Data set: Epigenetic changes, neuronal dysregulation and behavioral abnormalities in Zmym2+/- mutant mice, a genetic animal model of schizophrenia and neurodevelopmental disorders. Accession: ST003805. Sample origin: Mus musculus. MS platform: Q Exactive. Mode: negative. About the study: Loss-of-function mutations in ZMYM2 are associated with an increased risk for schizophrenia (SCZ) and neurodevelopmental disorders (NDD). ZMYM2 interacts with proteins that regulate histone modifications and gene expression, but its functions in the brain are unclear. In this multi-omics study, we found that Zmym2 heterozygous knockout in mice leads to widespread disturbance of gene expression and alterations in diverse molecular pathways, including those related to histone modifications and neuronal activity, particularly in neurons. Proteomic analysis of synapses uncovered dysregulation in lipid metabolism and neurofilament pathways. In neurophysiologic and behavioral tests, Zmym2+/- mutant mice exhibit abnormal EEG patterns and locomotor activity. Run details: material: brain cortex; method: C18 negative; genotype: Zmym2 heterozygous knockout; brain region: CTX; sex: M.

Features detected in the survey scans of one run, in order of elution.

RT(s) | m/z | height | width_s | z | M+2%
350 | 103.920 | 5.0e5 | 3 | - | -
351 | 140.986 | 7.0e5 | 5 | - | -
351 | 98.956 | 7.7e5 | 2 | - | -
353 | 187.097 | 3.0e5 | 59 | - | -
355 | 122.976 | 8.1e5 | 6 | - | -
355 | 138.970 | 3.9e5 | 14 | - | -
358 | 98.956 | 7.6e5 | 2 | - | -
358 | 89.024 | 2.0e6 | 46 | - | -
358 | 122.976 | 8.4e5 | 1 | - | -
358 | 98.956 | 8.0e5 | 2 | - | -
359 | 88.988 | 1.0e6 | 9 | - | -
359 | 117.929 | 5.9e5 | 10 | - | -
359 | 112.986 | 1.1e6 | 8 | - | -
359 | 109.004 | 5.5e5 | 5 | - | -
359 | 103.920 | 4.8e5 | 14 | - | -
359 | 146.962 | 3.5e5 | 1 | - | -
361 | 112.986 | 1.1e6 | 5 | - | -
361 | 98.956 | 7.9e5 | 3 | - | -
361 | 140.986 | 7.2e5 | 9 | - | -
363 | 287.044 | 1.4e6 | 8 | - | -
363 | 249.022 | 3.6e5 | 54 | 1 | -
363 | 333.049 | 3.4e5 | 8 | 1 | 11
364 | 98.956 | 7.4e5 | 3 | - | -
364 | 109.004 | 5.4e5 | 2 | - | -
365 | 122.976 | 6.9e5 | 2 | - | -
366 | 117.929 | 5.9e5 | 5 | - | -
368 | 112.986 | 1.1e6 | 4 | - | -
368 | 98.956 | 7.9e5 | 4 | - | -
368 | 140.986 | 6.9e5 | 3 | - | -
368 | 117.929 | 5.6e5 | 2 | - | -
368 | 103.920 | 4.9e5 | 2 | - | -
368 | 109.004 | 6.4e5 | 5 | 1 | -
369 | 87.925 | 5.5e5 | 10 | - | -
369 | 146.962 | 3.7e5 | 10 | - | -
371 | 114.934 | 2.8e5 | 157 | - | -
372 | 112.986 | 1.2e6 | 3 | - | -
372 | 88.988 | 9.8e5 | 12 | - | -
372 | 122.976 | 8.5e5 | 5 | - | -
372 | 98.956 | 8.0e5 | 5 | - | -
372 | 117.929 | 6.4e5 | 5 | - | -
